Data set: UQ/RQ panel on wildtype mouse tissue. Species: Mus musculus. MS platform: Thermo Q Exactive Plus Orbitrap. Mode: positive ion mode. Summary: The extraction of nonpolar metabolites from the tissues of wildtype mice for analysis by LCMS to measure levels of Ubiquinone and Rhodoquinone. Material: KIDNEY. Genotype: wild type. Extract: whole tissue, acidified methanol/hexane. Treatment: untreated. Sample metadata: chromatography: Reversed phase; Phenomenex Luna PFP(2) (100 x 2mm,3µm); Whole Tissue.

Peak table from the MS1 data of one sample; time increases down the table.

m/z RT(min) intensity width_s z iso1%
952.762 7.35 2.1e4 11 - -
788.615 7.35 2.0e4 22 - -
932.872 7.35 1.8e4 7 - -
645.509 7.36 1.9e4 13 - -
906.836 7.36 1.9e4 12 - -
767.532 7.37 1.8e4 14 - -
884.786 7.38 3.8e4 13 - -
905.834 7.39 6.3e4 6 - -
652.446 7.40 1.8e4 20 - -
605.541 7.41 3.8e4 10 1 29
966.733 7.41 3.5e4 26 - -
927.736 7.41 2.8e4 7 - -
649.445 7.41 2.3e4 47 - -
605.415 7.41 2.3e4 5 - -
651.455 7.41 2.0e4 4 - -
653.449 7.41 1.8e4 9 - -
645.498 7.41 1.7e4 7 - -
817.579 7.41 1.7e4 3 - -
729.410 7.43 2.3e4 26 - -
796.525 7.44 1.8e4 7 - -
791.549 7.44 1.8e4 12 - -
702.542 7.47 1.9e4 5 - -
610.599 7.48 3.4e4 13 - -
605.419 7.48 2.3e4 16 - -
788.610 7.48 2.1e4 10 1 55
661.502 7.48 2.1e4 39 - -
791.554 7.48 2.0e4 14 - -
810.556 7.49 2.3e4 46 - -
776.575 7.49 1.9e4 78 - -
651.452 7.49 1.9e4 18 - -
704.519 7.49 1.9e4 55 - -
889.678 7.49 1.7e4 6 - -
942.711 7.50 2.2e4 9 - -
767.526 7.50 1.9e4 8 - -
940.722 7.52 4.5e4 25 - -
732.556 7.52 2.5e4 47 - -
645.504 7.54 1.7e4 18 - -
913.712 7.56 5.9e4 18 - -
915.696 7.56 3.8e4 26 - -
914.727 7.56 2.9e4 12 - -
931.689 7.56 1.8e4 5 - -
811.562 7.56 1.7e4 8 - -
939.722 7.57 5.1e4 28 - -
941.713 7.57 4.5e4 28 - -
638.610 7.57 2.8e4 6 - -
866.680 7.57 2.2e4 23 - -
945.729 7.57 2.0e4 8 - -
938.721 7.58 2.0e4 7 - -
914.712 7.61 2.9e4 14 - -
884.666 7.61 2.1e4 4 - -
931.676 7.61 2.0e4 17 - -
813.607 7.61 1.8e4 14 - -
730.567 7.62 1.9e4 52 - -
934.705 7.62 1.8e4 7 - -
689.528 7.62 1.7e4 13 - -
669.631 7.64 2.1e4 4 1 30
879.776 7.66 2.5e4 23 1 89
926.754 7.66 1.9e4 10 - -
701.412 7.67 2.5e4 10 - -
796.526 7.67 1.8e4 12 - -
853.736 7.68 2.2e4 11 1 59
639.607 7.71 2.0e4 17 - -
701.401 7.72 1.9e4 4 - -
696.652 7.73 5.2e4 33 1 47
666.641 7.73 3.5e4 27 1 47
880.780 7.73 1.9e4 10 - -
668.622 7.74 6.0e4 117 1 43
638.604 7.74 4.1e4 23 - -
879.623 7.74 2.2e4 23 1 62
889.662 7.74 1.9e4 15 - -
872.740 7.75 3.8e4 5 1 41
884.682 7.75 3.0e4 29 - -
865.672 7.75 2.7e4 58 - -
841.679 7.75 2.4e4 28 - -
945.723 7.75 2.2e4 10 - -
818.604 7.75 1.8e4 34 - -
605.421 7.75 1.8e4 13 - -
916.850 7.76 4.0e4 14 1 53
874.800 7.76 2.6e4 9 - -
640.594 7.77 3.0e4 46 - -
666.465 7.78 2.0e4 41 - -
677.477 7.78 1.9e4 18 - -
891.850 7.79 2.9e4 6 - -
890.823 7.80 6.0e4 12 - -
907.677 7.80 3.0e4 16 - -
701.401 7.80 2.5e4 5 - -
874.794 7.80 2.3e4 19 - -
729.408 7.80 2.1e4 7 - -
934.687 7.80 2.1e4 14 - -
791.553 7.80 1.8e4 17 - -
892.829 7.80 1.8e4 16 - -
935.704 7.81 4.9e4 33 1 60
882.786 7.81 2.4e4 10 - -
931.678 7.81 2.0e4 19 - -
953.728 7.82 2.4e4 20 - -
927.714 7.82 2.1e4 19 - -
835.584 7.82 1.8e4 13 - -
693.476 7.82 1.8e4 21 - -
738.520 7.83 1.8e4 2 - -
881.752 7.86 4.5e4 6 - -
880.761 7.86 1.9e4 4 - -
690.523 7.86 1.8e4 23 - -
775.570 7.86 1.8e4 16 - -
864.810 7.87 2.6e4 8 1 51
796.528 7.87 1.8e4 12 - -
907.814 7.87 1.7e4 3 - -
638.614 7.88 3.1e4 21 - -
870.747 7.89 3.8e4 6 - -
887.731 7.89 2.0e4 8 - -
661.507 7.90 2.1e4 18 - -
869.730 7.91 6.7e4 6 - -
615.586 7.91 6.0e4 33 - -
885.705 7.91 5.4e4 26 - -
886.724 7.92 3.3e4 10 - -
925.743 7.92 2.9e4 6 - -
751.529 7.92 1.8e4 21 - -
911.707 7.96 6.6e4 8 - -
729.418 7.96 2.0e4 5 - -
685.433 7.97 5.7e4 32 - -
727.457 7.98 2.0e4 18 - -
819.593 8.01 1.8e4 14 - -
937.709 8.01 3.7e4 3 1 89
932.857 8.01 2.1e4 5 - -
889.667 8.01 1.9e4 3 - -
814.572 8.01 1.8e4 11 - -
774.577 8.01 1.8e4 29 - -
927.733 8.02 2.1e4 4 - -
686.437 8.02 2.6e4 29 - -
772.510 8.02 1.9e4 15 - -
879.625 8.02 1.9e4 8 - -
615.586 8.02 5.8e4 20 - -
810.559 8.02 2.4e4 14 - -
886.704 8.02 2.3e4 9 1 69
934.703 8.02 2.2e4 4 - -
611.616 8.02 1.8e4 41 - -
913.712 8.03 4.2e4 14 - -
907.656 8.03 4.1e4 2 - -
701.402 8.03 2.3e4 8 - -
872.753 8.03 2.2e4 2 - -
791.547 8.03 2.0e4 4 - -
776.573 8.03 1.8e4 17 - -
762.560 8.03 1.8e4 21 - -
773.551 8.03 1.8e4 40 - -
808.573 8.03 1.8e4 32 1 78
730.567 8.03 2.0e4 4 - -
707.495 8.03 1.7e4 14 - -
615.573 8.03 5.5e4 1 - -
915.684 8.03 2.8e4 2 - -
748.552 8.03 1.9e4 7 - -
656.525 8.03 1.8e4 14 - -
909.683 8.03 3.9e4 2 - -
701.411 8.03 2.5e4 5 - -
967.724 8.04 1.8e4 1 - -
753.518 8.04 1.7e4 20 - -
908.687 8.05 1.9e4 1 - -
961.824 8.05 2.7e4 2 - -
706.503 8.05 2.1e4 14 - -
686.444 8.05 2.5e4 1 - -
857.669 8.05 2.1e4 3 - -
677.479 8.05 1.9e4 5 - -
947.731 8.05 1.8e4 9 - -
774.579 8.05 1.8e4 18 - -
751.535 8.06 2.0e4 5 - -
907.685 8.06 3.2e4 1 - -
835.575 8.06 2.1e4 53 - -
945.725 8.06 2.1e4 14 - -
866.683 8.06 1.9e4 3 - -
931.856 8.07 5.4e4 11 - -
872.749 8.07 2.0e4 7 - -
841.680 8.07 1.9e4 2 - -
879.777 8.07 1.9e4 4 - -
910.263 8.07 4.6e4 14 - -
939.718 8.07 2.5e4 5 - -
819.595 8.07 1.8e4 4 1 62
767.530 8.07 1.8e4 36 - -
883.671 8.07 4.4e4 25 - -
939.724 8.07 3.7e4 12 - -
630.621 8.07 2.8e4 26 - -
944.714 8.07 2.2e4 9 - -
889.663 8.07 2.1e4 3 - -
791.548 8.07 2.0e4 2 - -
940.740 8.07 1.8e4 7 - -
915.691 8.08 3.2e4 9 - -
764.540 8.08 1.8e4 10 - -
705.510 8.08 1.8e4 8 - -
881.656 8.08 2.1e4 10 - -
937.807 8.09 3.7e4 6 - -
961.831 8.09 3.2e4 9 - -
907.686 8.09 3.6e4 1 1 63
631.555 8.09 3.4e4 24 - -
993.759 8.09 2.0e4 12 - -
796.528 8.09 1.9e4 4 - -
969.744 8.10 2.3e4 6 - -
835.586 8.10 2.0e4 1 - -
632.652 8.10 2.0e4 3 - -
934.703 8.10 2.0e4 10 - -
758.572 8.10 1.9e4 30 - -
995.766 8.10 1.8e4 12 1 50
748.551 8.10 1.8e4 4 - -
937.839 8.10 3.5e4 1 - -
